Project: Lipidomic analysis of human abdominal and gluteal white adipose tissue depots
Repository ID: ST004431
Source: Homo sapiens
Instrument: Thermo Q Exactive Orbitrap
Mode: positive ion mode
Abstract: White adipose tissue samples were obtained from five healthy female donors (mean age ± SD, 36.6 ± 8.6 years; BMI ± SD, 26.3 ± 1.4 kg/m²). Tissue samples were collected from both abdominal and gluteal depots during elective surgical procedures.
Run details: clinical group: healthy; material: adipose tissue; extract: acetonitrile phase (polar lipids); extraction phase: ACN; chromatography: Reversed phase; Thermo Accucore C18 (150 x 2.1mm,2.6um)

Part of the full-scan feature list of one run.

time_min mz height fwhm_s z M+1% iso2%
7.25 526.8658 5.3e4 51 - - -
7.25 271.1904 4.7e4 72 - - -
7.25 358.1513 4.4e4 86 - - -
7.29 403.3792 8.8e4 43 - - -
7.29 719.8557 5.6e4 53 - - -
7.29 482.8564 4.8e4 40 - - -
7.29 520.3342 4.5e4 29 - - -
7.33 290.8672 1.4e5 369 - - -
7.33 411.1201 4.8e4 13 - - -
7.38 776.5801 1.6e5 21 - - -
7.38 375.8449 6.4e4 242 - - -
7.38 859.6078 6.4e4 13 - - -
7.38 408.9202 4.9e4 62 - - -
7.38 341.2695 4.6e4 56 - - -
7.42 374.5794 6.2e4 75 - - -
7.42 283.2271 5.1e4 96 - - -
7.47 583.3787 2.6e5 380 - - -
7.47 572.8480 8.4e4 269 - - -
7.47 709.8264 6.2e4 69 - - -
7.47 647.3857 4.4e4 29 - - -
7.51 426.3227 1.5e5 19 - - -
7.51 851.6385 1.3e5 11 - - -
7.51 376.3794 1.0e5 43 - - -
7.51 359.3530 8.9e4 40 - - -
7.51 915.6707 7.0e4 16 - - -
7.51 645.4722 5.2e4 99 - - -
7.51 642.4721 4.7e4 45 - - -
7.51 557.4141 4.5e4 13 - - -
7.56 641.8393 6.9e4 213 - - -
7.56 615.4887 5.4e4 93 - - -
7.56 587.3362 5.3e4 13 - - -
7.56 496.5104 5.2e4 51 - - -
7.56 373.9009 4.4e4 27 - - -
7.60 435.3272 2.3e5 11 - - -
7.60 624.8488 1.1e5 272 - - -
7.60 490.8708 7.1e4 195 - - -
7.60 442.1262 4.0e4 42 - - -
7.64 448.3922 3.9e5 11 - - -
7.64 427.3793 1.4e5 27 - - -
7.64 431.3529 1.4e5 11 - - -
7.64 828.5557 1.2e5 11 - - -
7.64 752.5243 8.9e4 11 - - -
7.64 472.4380 8.9e4 29 - - -
7.64 444.4061 8.5e4 29 - - -
7.64 556.3655 8.5e4 27 - - -
7.64 689.4967 4.6e4 16 - - -
7.64 708.8220 4.5e4 29 - - -
7.64 424.2035 4.2e4 29 - - -
7.69 425.3640 1.8e5 56 1 31 -
7.69 449.3570 1.7e5 42 - - -
7.69 561.3203 7.4e4 21 - - -
7.69 557.3682 5.7e4 16 - - -
7.69 572.4357 5.1e4 37 - - -
7.69 527.3676 5.0e4 37 - - -
7.69 325.2377 4.3e4 29 - - -
7.69 401.2186 4.3e4 61 - - -
7.69 561.1111 4.0e4 27 - - -
7.69 284.9108 4.0e4 13 - - -
7.73 661.5296 1.6e5 13 - - -
7.73 778.5398 1.3e5 38 1 52 -
7.73 470.4215 1.1e5 59 - - -
7.73 512.5051 1.0e5 13 - - -
7.73 558.8584 5.2e4 83 - - -
7.73 463.3202 4.7e4 29 - - -
7.78 802.5962 1.6e5 40 1 49 -
7.78 307.1908 9.4e4 59 - - -
7.78 287.2224 3.9e4 32 - - -
7.82 461.3638 4.5e5 38 - - -
7.82 506.4220 2.7e5 35 1 34 -
7.82 800.5818 2.5e5 16 1 57 -
7.82 414.4316 2.4e5 35 1 31 -
7.82 535.4010 2.2e5 13 - - -
7.82 281.2117 4.3e4 35 - - -
7.87 499.3210 1.3e5 35 - - -
7.87 505.3520 5.8e4 38 - - -
7.87 810.6095 5.3e4 43 - - -
7.87 756.5508 4.9e4 13 - - -
7.87 514.3769 4.7e4 38 - - -
7.91 804.5555 4.3e5 27 1 52 -
7.91 692.8366 6.9e4 203 - - -
7.91 687.5445 6.7e4 19 - - -
7.91 408.9202 4.8e4 16 - - -
7.91 385.2351 4.1e4 13 - - -
7.96 373.2958 4.1e4 32 - - -
8.00 352.3581 8.5e4 43 - - -
8.00 864.7666 4.6e4 22 - - -
8.00 623.3050 3.8e4 16 - - -
8.04 808.5142 4.1e5 11 1 48 -
8.04 272.9451 9.2e4 358 - - -
8.04 666.4528 5.6e4 16 - - -
8.04 411.1200 5.1e4 38 - - -
8.04 269.1754 5.0e4 109 - - -
8.04 453.3993 4.9e4 43 - - -
8.04 285.2987 4.8e4 19 - - -
8.09 854.5712 3.5e5 13 1 63 -
8.09 490.4030 9.4e4 11 - - -
8.09 260.1578 4.0e4 32 - - -
8.14 358.2019 2.6e5 377 - - -
8.14 545.3830 9.5e4 22 - - -
8.14 568.4587 6.2e4 13 - - -
8.14 417.8039 5.1e4 56 - - -
8.18 907.5329 5.1e5 11 1 52 -
8.18 881.5171 4.7e5 11 1 51 -
8.18 625.5209 4.4e5 11 1 42 -
8.18 599.5052 3.8e5 11 - - -
8.18 859.5351 3.5e5 11 1 48 -
8.18 885.5510 3.2e5 11 1 55 -
8.18 929.5147 2.7e5 11 1 54 -
8.18 903.5025 2.5e5 11 - - -
8.18 530.4428 2.5e5 19 1 34 -
8.18 372.0667 7.6e4 227 - - -
8.18 911.6609 7.0e4 13 - - -
8.18 558.4743 6.6e4 11 - - -
8.18 255.1961 4.7e4 59 - - -
8.18 302.2332 4.5e4 19 - - -
8.22 686.1832 1.1e5 13 - - -
8.22 317.1156 6.3e4 125 - - -
8.22 562.5684 5.9e4 11 - - -
8.22 295.2124 5.2e4 93 - - -
8.22 520.4375 5.1e4 24 - - -
8.22 760.8239 5.1e4 67 - - -
8.22 287.1492 5.0e4 93 - - -
8.27 355.0706 8.2e4 19 - - -
8.27 654.2485 7.5e4 13 - - -
8.27 762.5439 5.5e4 13 - - -
8.27 431.9186 4.1e4 16 - - -
8.31 467.3179 3.4e5 16 1 25 -
8.31 878.5732 3.1e5 21 1 50 -
8.31 462.3626 2.7e5 19 - - -
8.31 734.4983 1.6e5 11 - - -
8.31 371.1019 1.2e5 24 - - -
8.31 445.3359 1.1e5 16 - - -
8.31 601.5230 9.3e4 40 - - -
8.31 883.5289 8.4e4 16 - - -
8.31 475.3799 7.4e4 40 - - -
8.31 374.0638 6.6e4 222 - - -
8.31 520.3339 4.6e4 48 - - -
8.31 623.4535 4.6e4 24 - - -
8.36 784.5145 2.0e5 11 1 51 -
8.36 852.5578 1.5e5 16 - - -
8.36 861.5477 7.1e4 16 - - -
8.36 257.1369 5.4e4 117 - - -
8.40 697.5270 4.8e5 16 1 43 -
8.40 497.3617 9.7e4 40 - - -
8.40 521.9930 6.2e4 13 - - -
8.40 285.2430 5.4e4 166 - - -
8.40 651.3368 5.2e4 112 - - -
8.40 293.1742 4.2e4 11 - - -
8.45 776.5802 9.5e4 27 - - -
8.45 291.1951 4.6e4 29 - - -
8.49 576.4671 3.6e5 19 1 37 -
8.49 569.3650 2.1e5 19 1 30 -
8.49 546.4896 2.0e5 48 1 42 -
8.49 557.4459 5.0e4 85 - - -
8.54 569.3862 3.1e5 19 1 27 -
8.54 782.4971 2.1e5 11 - - -
8.54 791.5301 8.5e4 11 - - -
8.54 738.5450 7.7e4 21 - - -
8.54 481.2852 4.7e4 80 - - -
8.58 564.4306 2.3e5 19 1 33 -
8.58 742.5397 1.0e5 19 1 67 -
8.58 856.5865 9.0e4 16 1 52 -
8.58 585.3600 8.9e4 11 - - -
8.58 592.4619 7.3e4 11 - - -
8.58 316.2125 4.9e4 53 - - -
8.62 349.0608 5.4e4 115 - - -
8.62 285.2987 4.5e4 48 - - -
8.62 271.1903 4.4e4 32 - - -
8.67 752.5218 2.1e5 24 1 46 -
8.67 874.5584 6.0e4 11 - - -
8.67 395.2890 5.6e4 117 - - -
8.67 675.4163 4.4e4 11 - - -
8.67 326.3423 4.2e4 45 - - -
8.71 828.5530 2.3e5 24 1 45 -
8.71 339.2898 9.7e4 86 - - -
8.71 647.3847 5.3e4 72 - - -
8.75 494.5672 2.3e5 19 - - -
8.75 808.5156 8.5e4 34 - - -
8.75 497.4253 5.3e4 117 - - -
8.80 755.5601 2.4e5 11 - - -
8.80 810.5296 2.2e5 13 1 39 -
8.80 514.3772 4.8e4 32 - - -
8.80 439.8727 4.5e4 45 - - -
8.84 698.5005 1.1e5 11 - - -
8.84 261.1119 6.7e4 227 - - -
8.84 256.9626 6.0e4 152 - - -
8.84 391.1079 4.6e4 21 - - -
8.84 450.3585 4.6e4 24 - - -
8.89 742.5634 3.7e5 11 1 48 -
8.89 409.3111 3.0e5 13 - - -
8.89 389.2548 1.5e5 420 - - -
8.89 417.3467 6.4e4 115 - - -
8.89 383.3317 6.4e4 24 - - -
8.89 292.8641 5.2e4 26 - - -
8.93 481.4739 1.0e5 24 - - -
8.93 270.9783 1.0e5 304 - - -
8.93 511.3776 7.6e4 11 - - -
8.93 337.2357 6.7e4 150 - - -
8.93 311.2573 6.0e4 225 - - -
8.93 334.8760 4.7e4 27 - - -
